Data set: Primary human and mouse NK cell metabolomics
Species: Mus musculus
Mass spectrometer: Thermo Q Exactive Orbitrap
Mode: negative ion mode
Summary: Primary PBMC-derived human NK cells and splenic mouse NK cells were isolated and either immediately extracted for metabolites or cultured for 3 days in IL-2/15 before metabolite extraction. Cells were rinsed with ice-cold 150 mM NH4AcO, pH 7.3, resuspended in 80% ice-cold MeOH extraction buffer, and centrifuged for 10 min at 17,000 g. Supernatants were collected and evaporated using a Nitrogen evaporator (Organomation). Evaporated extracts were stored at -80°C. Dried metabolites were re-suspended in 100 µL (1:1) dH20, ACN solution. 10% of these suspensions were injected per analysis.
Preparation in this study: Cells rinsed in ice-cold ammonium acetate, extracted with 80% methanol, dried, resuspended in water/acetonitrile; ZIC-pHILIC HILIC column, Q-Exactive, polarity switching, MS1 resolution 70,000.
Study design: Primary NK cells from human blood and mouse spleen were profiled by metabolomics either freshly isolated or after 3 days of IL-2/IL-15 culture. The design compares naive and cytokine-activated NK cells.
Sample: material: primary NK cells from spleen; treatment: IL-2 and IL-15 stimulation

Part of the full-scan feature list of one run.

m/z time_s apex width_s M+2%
281.249 110 7.1e5 11 -
279.164 110 3.2e5 11 -
267.233 110 2.4e5 13 -
766.536 110 2.0e5 22 24
746.513 110 2.0e5 17 -
255.247 110 1.4e5 11 -
341.179 110 1.2e5 11 -
311.296 110 1.2e5 13 -
339.164 110 7.9e4 11 -
738.507 110 7.5e4 17 -
250.145 110 7.5e4 13 -
182.972 110 7.2e4 79 -
311.133 110 7.0e4 9 -
309.154 110 6.8e4 11 -
313.079 110 6.1e4 11 -
347.127 110 5.9e4 11 -
235.170 110 5.5e4 31 -
307.159 110 5.0e4 9 -
714.508 110 4.8e4 17 -
328.232 110 4.4e4 9 -
255.233 112 2.3e7 13 1
241.217 112 1.4e6 11 -
447.134 112 7.7e5 13 -
397.344 112 5.5e5 13 -
368.317 112 4.7e5 13 -
242.176 112 4.5e5 13 -
446.312 112 3.1e5 13 -
350.307 112 2.7e5 13 -
141.923 112 2.7e5 112 -
253.218 112 2.6e5 13 62
722.513 112 2.5e5 20 25
698.558 112 1.9e5 15 -
750.545 112 1.6e5 29 24
279.233 112 1.5e5 11 -
297.244 112 1.3e5 13 -
271.228 112 1.1e5 15 -
299.259 112 8.2e4 13 -
332.296 112 6.5e4 11 -
364.359 112 6.5e4 15 -
396.349 112 6.2e4 15 -
892.570 112 5.0e4 22 -
390.240 112 4.9e4 8 -
327.164 112 4.9e4 9 -
828.576 112 4.1e4 31 -
336.328 115 6.6e6 13 3
398.328 115 3.3e6 13 3
374.245 115 2.2e6 13 3
227.201 115 1.7e6 11 -
199.170 115 1.6e6 11 -
436.245 115 1.2e6 13 -
293.178 115 7.4e5 17 -
352.322 115 4.0e5 11 -
213.186 115 3.9e5 11 -
380.317 115 3.3e5 13 -
334.312 115 2.9e5 13 -
362.172 115 2.7e5 13 -
842.556 115 1.9e5 22 -
556.305 115 1.7e5 15 -
396.312 115 1.6e5 13 -
868.572 115 1.5e5 24 -
412.307 115 1.3e5 13 -
742.540 115 1.2e5 26 -
366.301 115 1.0e5 11 -
269.213 115 9.8e4 15 -
872.601 115 9.4e4 31 -
894.584 115 9.2e4 15 -
277.145 115 8.9e4 8 -
414.323 115 8.7e4 11 -
315.254 115 8.7e4 13 -
299.202 115 8.6e4 11 -
384.312 115 6.8e4 11 -
426.359 115 6.7e4 13 -
716.524 115 5.9e4 22 -
435.261 115 5.6e4 9 -
346.177 115 5.2e4 9 -
807.596 115 4.7e4 33 -
382.297 115 4.6e4 11 -
241.181 115 4.2e4 11 -
225.186 115 4.1e4 11 -
422.945 115 4.0e4 17 -
373.187 115 3.9e4 20 -
285.135 115 3.9e4 31 -
370.296 115 3.8e4 11 -
528.273 117 1.5e6 13 -
385.179 117 1.3e6 13 -
248.080 117 1.2e6 13 -
552.273 117 9.4e5 13 -
355.168 117 4.9e5 13 -
554.289 117 4.3e5 13 -
185.154 117 3.6e5 11 -
792.539 117 3.4e5 26 -
506.289 117 2.8e5 13 -
269.140 117 1.9e5 11 -
233.155 117 1.8e5 15 -
844.571 117 1.8e5 29 -
870.587 117 1.7e5 29 -
205.160 117 1.4e5 13 -
412.190 117 1.4e5 11 -
530.290 117 1.1e5 13 -
308.296 117 1.0e5 13 -
429.169 117 9.1e4 13 -
249.078 117 8.8e4 9 -
866.556 117 8.0e4 19 -
301.218 117 7.4e4 9 -
526.258 117 7.3e4 11 -
255.088 117 7.2e4 15 -
257.140 117 7.1e4 35 -
224.056 117 6.5e4 9 -
249.150 117 5.8e4 17 -
255.124 117 5.4e4 24 -
375.203 117 4.6e4 35 -
239.129 117 4.2e4 24 -
241.145 117 3.9e4 26 -
269.176 117 3.8e4 13 -
171.138 119 2.5e6 11 -
241.072 119 3.4e5 9 -
818.556 119 3.3e5 26 -
504.274 119 9.6e4 11 -
211.134 119 9.4e4 15 -
896.602 119 6.9e4 22 -
524.278 119 5.7e4 13 -
227.165 119 4.3e4 34 -
429.155 119 4.2e4 9 -
338.343 119 4.1e4 15 -
157.123 121 1.5e7 11 -
248.973 121 1.3e6 9 -
846.587 121 6.0e5 31 -
329.191 121 2.4e5 9 -
226.181 121 2.2e5 11 -
599.321 121 1.6e5 15 -
253.145 121 1.6e5 11 -
480.310 121 1.2e5 13 -
270.208 121 1.1e5 9 -
500.278 121 9.0e4 9 -
253.192 121 8.1e4 7 -
763.561 121 8.0e4 20 -
619.290 121 7.9e4 15 -
498.290 121 7.4e4 9 -
417.156 121 7.1e4 11 -
597.305 121 6.8e4 11 -
854.591 121 5.0e4 33 -
524.299 121 4.9e4 11 -
287.187 121 4.7e4 24 -
265.109 121 4.4e4 9 -
169.123 121 4.0e4 33 -
263.130 121 3.8e4 13 -
820.571 123 7.1e5 33 14
249.113 123 3.2e5 9 -
584.357 123 2.7e5 13 -
165.040 123 1.7e5 11 -
157.116 123 1.0e5 9 -
582.341 123 9.9e4 11 -
794.553 123 9.5e4 33 -
845.574 123 8.7e4 26 -
436.283 123 7.7e4 9 -
199.134 123 6.8e4 26 -
464.315 123 6.7e4 13 -
379.198 123 6.5e4 11 -
200.020 123 6.4e4 9 -
391.198 123 5.9e4 11 -
229.144 123 5.1e4 40 -
873.606 123 4.4e4 24 -
212.166 123 4.0e4 11 -
215.165 123 3.8e4 13 -
143.107 126 8.4e6 11 -
556.325 126 3.1e5 11 -
140.071 126 8.7e4 25 -
221.082 126 6.9e4 14 -
177.092 126 6.7e4 11 -
333.156 126 5.2e4 20 -
241.108 126 4.0e4 23 -
254.176 126 3.7e4 9 -
393.213 126 3.7e4 11 -
155.071 128 4.7e4 40 -
255.208 128 4.3e4 9 -
217.144 128 4.1e4 13 -
242.176 130 3.5e6 9 -
187.097 130 2.4e5 11 -
143.071 130 1.9e5 25 -
169.086 130 1.2e5 24 -
185.118 130 8.9e4 31 -
448.307 130 8.1e4 11 -
806.592 130 7.1e4 33 -
874.617 130 6.1e4 42 -
271.119 130 4.2e4 27 -
227.129 130 4.0e4 27 -
129.091 132 5.6e6 7 -
482.254 132 1.6e5 16 -
155.107 132 6.1e4 22 -
145.123 132 5.2e4 16 -
203.129 132 5.2e4 18 -
341.281 132 5.1e4 9 -
965.516 132 5.0e4 16 -
148.952 135 6.3e6 11 4
94.980 135 1.4e6 51 -
228.160 135 5.0e5 7 -
201.113 135 1.1e5 22 -
182.955 135 7.4e4 44 -
187.133 135 5.6e4 27 -
213.113 135 3.8e4 24 -
171.102 137 7.4e5 11 -
145.086 137 2.9e5 9 -
159.102 137 1.8e5 9 -
175.097 137 1.4e5 7 -
183.102 137 1.1e5 9 -
198.113 137 1.1e5 9 -
173.118 137 9.2e4 11 -
215.092 137 9.0e4 23 -
141.091 137 9.0e4 16 -
189.113 137 6.1e4 18 -
289.130 137 5.7e4 47 -
205.054 137 3.8e4 35 -
127.076 137 3.7e4 42 -
115.075 139 2.1e7 9 -
165.055 139 3.1e5 7 -
157.086 139 2.4e5 11 -
131.070 139 2.3e5 9 -
259.119 139 1.9e5 16 -
241.996 139 1.7e5 7 -
135.044 139 1.4e5 28 -
217.108 139 1.1e5 16 -
173.081 139 1.1e5 11 -
219.124 139 1.1e5 11 -
261.134 139 9.3e4 9 -
242.995 139 8.3e4 7 -
205.108 139 7.8e4 9 -
293.161 139 7.4e4 9 -
229.108 139 7.3e4 16 -
203.092 139 6.8e4 11 -
201.076 139 6.7e4 40 -
117.080 139 6.3e4 7 -
243.160 139 6.2e4 11 -
277.129 139 5.9e4 20 -
231.124 139 5.0e4 25 -
247.119 139 4.6e4 23 -
275.114 139 4.3e4 43 -
344.150 139 4.1e4 18 -
347.171 139 4.1e4 25 -
303.145 139 3.7e4 14 -
133.086 139 3.6e4 14 -
291.145 141 1.1e5 36 -
103.039 146 1.1e6 9 -
151.039 148 8.0e4 22 -
213.964 151 4.8e5 14 9
166.061 151 3.7e4 14 -
91.021 153 4.5e5 67 -
137.024 153 1.8e5 17 -
149.000 153 1.7e5 14 -
543.021 153 4.2e4 39 -
179.011 153 4.2e4 14 -
99.005 155 4.0e6 29 -
199.007 155 3.9e4 24 -
79.003 158 1.6e5 247 -
206.047 158 4.5e4 218 -
249.023 160 7.2e4 12 -
250.037 160 7.2e4 327 -
101.060 165 3.7e6 17 -
99.005 175 4.2e6 29 -
94.980 175 1.6e6 39 -
182.955 175 8.1e4 95 -
182.957 175 7.5e4 34 -
141.923 180 1.8e5 209 -
377.142 180 5.4e4 208 -
353.049 182 6.4e4 17 -
219.123 185 5.3e4 29 -
317.161 187 5.6e4 307 -
121.029 192 5.7e5 36 -
421.169 192 6.3e4 260 -
182.970 194 6.0e4 19 -
184.967 194 5.2e4 34 -
182.972 196 7.0e4 36 -
494.995 196 3.6e4 299 -
87.044 204 6.0e5 48 -
232.925 214 6.2e4 10 -
85.028 216 8.4e4 197 -
137.035 218 7.5e4 32 -
142.995 221 1.4e6 215 -
182.957 221 8.1e4 32 -
182.972 221 6.5e4 32 -
99.005 223 4.4e6 57 -
143.107 228 3.5e5 49 -
133.991 231 4.1e4 20 -
152.001 231 3.6e4 22 -
194.905 238 9.9e4 10 -
84.008 241 6.3e5 198 -
143.034 241 8.4e4 115 -
94.980 253 1.8e6 32 -
87.008 253 2.3e5 74 -
182.956 253 7.4e4 69 -
89.023 261 4.5e5 15 -
182.972 261 8.1e4 103 -
101.060 263 3.2e6 27 -
73.028 263 3.1e5 44 -
218.103 263 6.1e4 42 -
294.063 265 3.7e4 318 -
164.071 270 8.6e4 22 -
182.957 270 8.2e4 37 -
99.005 273 4.1e6 19 -
248.973 273 2.1e5 41 -
143.107 275 3.0e5 10 -
307.112 280 4.7e4 68 -
100.003 282 4.6e4 37 -
94.980 285 1.9e6 10 -
166.017 287 1.0e5 32 -
184.967 290 4.3e4 74 -
94.980 295 2.0e6 29 -
272.081 295 4.2e4 176 -
130.086 304 2.9e5 41 -
321.156 304 3.9e4 75 -
182.955 309 5.8e4 22 -
101.060 311 2.9e6 7 -
232.925 311 5.9e4 9 -
89.023 319 2.3e6 19 -
143.107 319 3.1e5 19 -
94.980 321 1.7e6 15 -
87.044 328 4.2e5 12 -
101.060 333 3.1e6 44 -
235.119 338 5.0e4 342 -
365.182 338 4.1e4 49 -
159.027 341 1.0e5 37 -
227.015 341 4.5e4 37 -
119.034 346 4.5e6 22 1
242.985 346 1.6e6 37 31
155.001 346 3.2e5 32 -
270.102 346 2.2e5 34 5
84.008 346 2.1e5 25 -
161.081 346 7.8e4 42 -
128.034 348 4.7e6 10 -
302.001 348 1.6e5 10 -
162.077 348 3.6e4 10 -
339.123 350 8.7e4 7 -
187.072 350 6.0e4 10 -
101.060 353 3.4e6 58 -
307.140 353 1.5e5 34 -
87.044 355 4.6e5 54 -
146.045 355 1.3e5 12 -
139.006 355 1.0e5 90 -
99.005 358 3.1e6 10 -
235.953 360 1.6e5 15 -
101.062 360 5.1e4 15 -
273.077 360 4.9e4 10 -
182.970 365 3.6e4 20 -
137.035 368 6.3e4 15 -
182.972 368 6.0e4 51 -
182.957 370 4.9e4 39 -
116.071 370 4.5e4 20 -
277.129 370 4.0e4 126 -
263.114 377 9.2e4 75 -
171.066 382 9.7e4 27 -
182.955 382 6.4e4 48 -
139.975 385 6.0e4 631 -
173.056 385 3.6e4 12 -
99.005 389 3.5e6 43 -
114.055 389 2.5e5 19 -
79.003 389 1.8e5 175 -
233.103 389 9.6e4 231 -
247.119 389 4.3e4 70 -
94.980 392 2.4e6 12 -
128.996 392 6.6e4 447 -
187.097 394 1.4e5 19 -
122.993 397 1.2e6 1101 -
232.925 399 7.1e4 95 -
143.034 399 6.8e4 78 -
543.022 399 4.4e4 58 -
89.042 401 4.4e4 282 -
180.066 404 1.1e5 17 -
199.000 406 7.3e4 442 -
99.005 409 3.7e6 61 -
245.978 409 7.3e4 242 -
182.964 411 9.1e6 475 32
142.995 411 1.2e6 414 -
244.965 411 6.9e5 302 -
246.962 411 2.1e5 362 -
243.981 411 2.1e5 300 -
231.087 411 4.7e4 178 -
143.034 413 6.3e4 17 -
141.003 413 4.6e4 365 -
182.955 421 5.8e4 39 -
101.060 423 2.7e6 49 -
84.008 423 5.9e5 49 -
249.098 423 8.0e4 73 -
143.107 426 2.9e5 42 -
91.021 426 2.4e5 279 -
179.056 426 4.8e4 20 -
89.023 428 5.2e5 77 -
135.029 428 2.3e5 22 -
143.034 428 6.2e4 20 -
185.964 431 9.5e4 309 -
94.980 433 2.6e6 56 -
219.087 433 4.4e4 92 -
287.053 438 1.6e5 14 -
173.957 438 5.1e4 90 -
245.043 443 1.7e5 17 -
181.071 443 1.4e5 19 -
173.081 443 6.6e4 19 -
129.018 443 4.8e4 177 -
338.984 443 3.7e4 87 -
172.957 448 4.6e5 107 -
154.947 448 9.7e4 109 -
189.076 457 1.1e5 92 -
